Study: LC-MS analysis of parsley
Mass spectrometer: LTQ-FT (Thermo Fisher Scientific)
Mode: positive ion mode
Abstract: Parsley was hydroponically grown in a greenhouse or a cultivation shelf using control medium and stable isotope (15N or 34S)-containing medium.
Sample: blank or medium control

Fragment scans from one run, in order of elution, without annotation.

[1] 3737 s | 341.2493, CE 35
121.002:2 135.109:3 147.044:3 205.097:2 217.123:3 247.302:3 299.792:7 305.200:3 323.251:100

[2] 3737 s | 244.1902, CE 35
226.129:100

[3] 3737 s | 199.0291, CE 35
66.968:8 68.977:15 71.984:8 79.034:10 80.950:16 82.995:33 86.007:8 92.967:14 95.056:14 97.013:33 100.074:14 107.055:22 111.068:16 114.043:13 121.088:20 125.036:7 128.104:10 157.950:100 163.118:11 180.096:4 181.079:17 182.120:5

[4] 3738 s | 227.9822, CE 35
156.026:3 186.866:100 209.047:49 210.152:18 211.008:3

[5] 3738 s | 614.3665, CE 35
271.258:20 344.187:19 448.117:11 454.406:21 486.275:12 526.231:12 541.421:20 542.043:21 544.399:24 552.648:38 553.309:12 554.103:19 568.429:28 570.340:21 576.103:12 577.160:15 578.429:13 583.064:28 591.929:15 595.640:28 596.421:100 597.282:73

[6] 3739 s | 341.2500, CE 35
109.080:4 121.086:4 135.083:3 182.844:2 217.219:2 300.105:4 322.746:11 323.356:100

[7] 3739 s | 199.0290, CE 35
69.025:24 70.962:9 72.059:10 79.050:13 80.984:27 83.039:48 86.063:10 93.069:25 94.992:28 97.023:51 100.053:20 107.068:33 109.106:9 110.952:20 113.971:18 121.089:28 125.100:12 128.110:14 135.129:10 157.944:100 163.082:22 181.082:34

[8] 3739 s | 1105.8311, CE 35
695.358:58 894.411:100 1063.698:37 1070.055:29 1088.235:41

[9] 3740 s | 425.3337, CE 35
150.951:11 171.129:9 206.955:20 251.241:17 253.178:14 289.348:8 306.256:12 320.146:10 325.160:8 327.219:10 351.309:11 353.246:12 360.949:7 365.291:35 378.738:12 384.036:30 389.257:9 397.241:13 406.471:34 407.349:100 408.256:15 416.399:11

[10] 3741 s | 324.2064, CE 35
212.141:4 268.197:100

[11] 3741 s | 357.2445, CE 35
268.968:3 315.869:11 321.227:8 333.849:3 339.304:100

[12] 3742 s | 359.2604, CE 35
121.106:2 202.232:3 217.241:4 243.138:3 251.267:8 263.023:3 265.186:8 276.071:5 312.335:3 313.262:5 314.335:3 315.253:6 316.298:4 317.330:6 318.036:6 323.324:16 330.971:3 332.097:4 335.817:5 338.927:2 340.741:66 341.420:100

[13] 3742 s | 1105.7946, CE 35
1021.538:50 1042.066:68 1061.589:42 1086.866:100

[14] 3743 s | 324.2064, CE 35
212.112:3 268.151:100

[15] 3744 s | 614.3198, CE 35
424.519:21 425.267:25 432.127:21 434.308:33 483.538:30 487.281:13 511.351:17 525.475:14 541.331:16 561.229:15 572.551:34 578.272:60 579.326:29 581.852:63 583.850:74 590.833:46 594.201:30 595.451:100 596.232:23 596.943:23 601.377:23 610.039:22

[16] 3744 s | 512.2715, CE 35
259.007:18 282.253:9 299.089:11 314.099:19 358.896:15 368.710:16 369.382:9 388.830:11 395.092:11 410.340:13 433.366:19 437.913:42 451.998:9 459.662:20 466.330:34 468.486:8 470.886:23 471.655:21 493.867:100 494.804:98 502.690:14 503.354:43

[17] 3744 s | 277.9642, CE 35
118.909:6 120.945:6 151.199:6 159.118:6 161.205:15 169.105:6 175.140:7 176.929:7 177.926:5 178.903:8 201.116:5 219.184:10 231.154:22 233.084:16 235.196:93 236.137:30 237.032:100 242.226:5 246.088:12 259.262:25 259.992:36 268.954:7

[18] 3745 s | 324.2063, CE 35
212.006:4 268.119:100

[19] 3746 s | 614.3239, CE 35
318.314:10 353.207:9 407.448:13 412.060:25 465.193:19 467.383:10 500.133:39 526.739:22 528.090:17 530.434:11 533.484:9 538.601:15 558.985:28 568.095:37 573.185:10 590.726:15 596.064:100 597.044:12 602.802:20 603.628:34 604.651:31 605.982:10

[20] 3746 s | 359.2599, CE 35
202.188:2 251.159:3 253.151:3 265.078:4 276.052:3 313.318:6 317.961:4 323.299:15 335.854:2 340.737:58 341.347:100

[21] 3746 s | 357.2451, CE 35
314.336:2 315.869:7 321.271:12 339.198:100 340.342:2

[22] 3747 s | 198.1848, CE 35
67.007:16 69.024:55 72.066:20 78.950:27 80.951:55 83.025:91 86.094:26 92.989:33 95.047:46 97.074:100 100.031:41 107.022:51 109.064:14 111.061:35 114.087:34 121.042:53 123.050:12 125.123:15 128.098:36 163.070:50 180.123:32 181.208:58

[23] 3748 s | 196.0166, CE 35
69.022:2 81.063:3 83.986:2 121.137:2 133.057:3 135.000:4 138.051:82 139.014:11 151.972:7 154.880:100 161.092:4 177.090:8 178.051:8 186.828:4

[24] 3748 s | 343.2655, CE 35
301.728:3 307.333:4 325.297:100

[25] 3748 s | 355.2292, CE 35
267.076:4 309.212:2 313.784:33 327.367:5 331.697:6 337.295:100 340.403:2

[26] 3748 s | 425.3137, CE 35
173.003:10 175.143:13 251.164:5 263.030:7 265.280:6 270.277:5 323.114:4 331.254:5 339.271:5 351.107:5 353.246:13 365.302:19 367.202:11 381.708:8 383.988:29 392.324:6 396.069:9 397.869:6 405.104:10 407.137:100 408.212:18 415.853:14

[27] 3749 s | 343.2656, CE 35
307.375:3 314.379:8 325.203:100

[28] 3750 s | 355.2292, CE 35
215.182:2 243.167:3 261.216:3 267.042:3 295.151:2 313.050:6 313.901:39 319.310:5 326.380:15 331.162:4 331.861:3 337.274:100

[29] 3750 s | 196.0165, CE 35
88.963:5 107.015:3 110.100:3 111.089:2 118.983:2 133.068:4 137.959:100 138.952:15 149.151:2 151.096:8 152.074:10 154.954:98 168.064:3 177.176:8 178.155:9 184.227:18

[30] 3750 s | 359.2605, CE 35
211.065:2 247.085:3 251.128:2 265.321:4 279.725:2 315.295:3 317.908:6 323.229:14 330.891:2 331.957:4 341.258:100 350.771:2

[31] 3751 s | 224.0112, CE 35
182.944:100 200.915:6 205.169:2 206.255:5 207.095:22 208.031:17 209.026:2

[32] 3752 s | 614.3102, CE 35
290.800:16 308.286:17 324.905:16 371.195:12 436.220:13 448.167:11 486.744:11 492.225:13 511.297:17 513.767:11 518.351:23 523.477:31 543.924:16 551.625:18 570.455:23 572.780:29 577.522:22 578.241:42 595.775:100 596.504:31 597.379:68 605.775:52

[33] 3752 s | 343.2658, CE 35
324.660:20 325.343:100

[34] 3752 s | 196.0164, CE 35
88.905:3 111.052:3 121.018:3 121.872:3 137.994:100 139.085:17 149.062:2 151.085:6 151.976:8 153.095:4 154.980:81 161.117:2 172.956:3 176.993:16 178.080:15

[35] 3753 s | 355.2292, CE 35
144.959:2 187.085:2 219.106:3 266.994:4 295.209:2 313.807:34 319.263:4 336.352:18 337.316:100 338.210:4 343.166:2

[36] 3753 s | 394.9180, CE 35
157.131:3 209.013:2 253.302:3 255.175:2 265.245:2 283.341:3 299.789:2 318.266:3 337.303:11 348.959:6 354.422:2 358.264:5 372.181:3 377.401:100

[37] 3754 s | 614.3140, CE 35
224.112:19 335.373:10 343.402:11 456.234:15 472.116:9 484.484:27 489.037:31 542.198:21 551.899:10 553.540:13 554.620:14 567.862:34 570.276:12 575.927:25 583.498:9 586.182:35 587.108:10 595.042:30 595.832:100 596.647:44 597.496:9 601.967:10

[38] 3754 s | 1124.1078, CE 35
657.214:31 667.083:30 780.603:100 990.954:56 992.009:47 994.477:54 1034.432:68 1039.155:38 1056.311:11 1105.613:66 1109.611:66

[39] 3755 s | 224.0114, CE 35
147.134:3 151.967:3 153.058:9 164.982:3 182.917:100 200.933:12 204.974:3 207.065:23 208.170:21

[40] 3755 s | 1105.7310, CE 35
679.568:53 711.538:46 960.400:100 963.839:11 1012.942:64 1059.516:12 1072.731:51 1087.868:89 1090.827:15

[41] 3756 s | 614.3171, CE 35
194.974:10 221.057:14 304.283:10 397.385:11 402.912:19 444.349:11 514.138:14 518.240:17 525.173:18 536.354:23 553.099:11 568.204:26 569.673:14 573.216:29 577.555:24 578.672:27 582.457:11 595.765:100 596.598:79 597.977:20 599.514:17 604.700:30

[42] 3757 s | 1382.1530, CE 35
990.871:50 1208.072:42 1364.091:100

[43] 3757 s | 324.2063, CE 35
212.155:4 213.122:3 247.220:3 268.151:77 269.235:100 307.214:16

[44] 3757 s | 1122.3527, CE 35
545.984:5 566.122:4 568.069:4 646.202:7 654.181:4 666.223:4 766.022:18 767.018:6 768.152:9 778.130:20 790.485:12 878.169:39 879.081:13 890.130:30 950.187:7 971.327:8 990.039:100 991.123:25 1059.762:4 1067.796:13 1104.701:6 1120.143:5

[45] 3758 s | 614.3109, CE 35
309.327:14 335.180:23 468.517:16 514.760:17 530.089:23 537.383:23 552.475:41 557.159:19 561.554:13 568.736:38 570.073:16 571.977:12 573.208:22 580.376:16 581.491:14 582.303:28 584.286:14 594.912:20 595.850:100 596.879:73 597.542:25 606.407:58

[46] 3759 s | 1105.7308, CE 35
950.136:79 1069.908:81 1070.657:100

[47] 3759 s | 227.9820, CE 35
186.941:100 207.195:3 209.126:11 210.092:7 211.121:2

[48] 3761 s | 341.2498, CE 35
135.069:2 147.072:2 247.306:6 305.202:4 313.343:2 323.247:100

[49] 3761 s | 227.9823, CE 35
186.930:100 207.166:2 209.107:5 210.133:8 211.119:6

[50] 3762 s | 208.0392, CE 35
88.951:5 90.054:3 133.095:10 134.098:3 138.101:5 146.101:4 148.075:6 151.141:5 151.981:6 165.119:3 166.936:100 180.071:3 184.928:19 190.063:5 198.883:3

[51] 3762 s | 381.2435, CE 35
166.974:3 177.173:3 179.201:7 223.066:6 251.190:7 259.302:3 267.184:4 276.342:3 293.259:8 303.304:5 309.278:6 321.235:15 323.311:6 325.387:5 327.350:3 335.261:7 339.653:26 345.121:6 363.306:100 364.277:5 373.103:5

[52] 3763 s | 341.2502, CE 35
109.075:2 121.134:3 135.034:3 147.000:2 247.257:4 297.238:2 305.309:3 323.236:100

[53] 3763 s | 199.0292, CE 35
67.056:9 68.941:26 71.982:8 78.952:11 81.017:24 83.028:39 85.993:9 92.987:18 95.031:20 97.056:41 100.071:16 107.004:21 111.107:19 114.080:19 121.036:26 125.049:8 128.135:13 156.150:7 157.961:100 163.075:9 180.113:9 181.144:11

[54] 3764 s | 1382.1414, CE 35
1255.911:100 1268.510:98 1317.740:75 1338.391:37 1344.743:50

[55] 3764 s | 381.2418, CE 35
183.065:3 189.190:2 193.030:5 208.893:4 225.175:3 255.122:4 257.181:3 291.218:3 299.167:3 307.377:4 317.365:4 321.175:6 323.249:9 339.931:5 357.795:3 363.298:100 364.319:3 377.986:4

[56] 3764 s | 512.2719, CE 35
255.005:9 294.167:8 324.086:11 351.384:13 390.962:33 417.238:9 453.295:17 454.400:7 456.688:9 458.742:6 464.868:11 466.250:47 467.292:19 468.125:31 470.440:55 476.226:27 482.443:12 493.147:29 494.402:100 495.237:26 496.277:12 503.396:23

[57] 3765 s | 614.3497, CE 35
255.115:11 283.137:15 292.100:11 436.740:10 453.478:8 466.815:16 518.389:38 529.997:28 552.867:19 556.494:8 561.624:36 568.146:43 569.610:14 577.896:8 583.942:8 586.886:10 590.777:54 591.867:26 595.396:100 596.250:66 599.868:11 605.302:18

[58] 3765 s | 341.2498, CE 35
109.096:2 121.064:3 135.090:5 147.026:2 149.059:2 247.180:6 305.307:3 323.261:100 341.252:4

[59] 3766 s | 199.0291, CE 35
67.010:7 68.902:21 72.061:10 78.994:10 81.098:21 83.058:48 86.069:7 92.912:21 95.104:20 97.023:46 100.052:17 107.056:26 110.999:17 114.141:11 121.053:27 125.054:9 128.096:13 135.032:8 156.178:8 157.929:100 180.206:10 181.230:13

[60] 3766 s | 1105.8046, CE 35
952.766:79 1046.816:40 1071.421:38 1072.760:100 1082.217:30

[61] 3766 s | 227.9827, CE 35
166.207:2 186.970:100 193.221:2 209.097:8 210.178:10

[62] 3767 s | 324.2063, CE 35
212.077:3 268.156:100

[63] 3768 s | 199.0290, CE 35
69.019:30 70.978:8 71.926:9 78.914:11 80.973:30 82.968:41 83.999:6 86.001:10 92.935:20 95.016:18 95.990:6 96.984:39 100.057:15 106.985:23 111.071:17 114.072:10 121.046:30 125.013:10 128.039:9 135.152:7 157.959:100 181.134:10
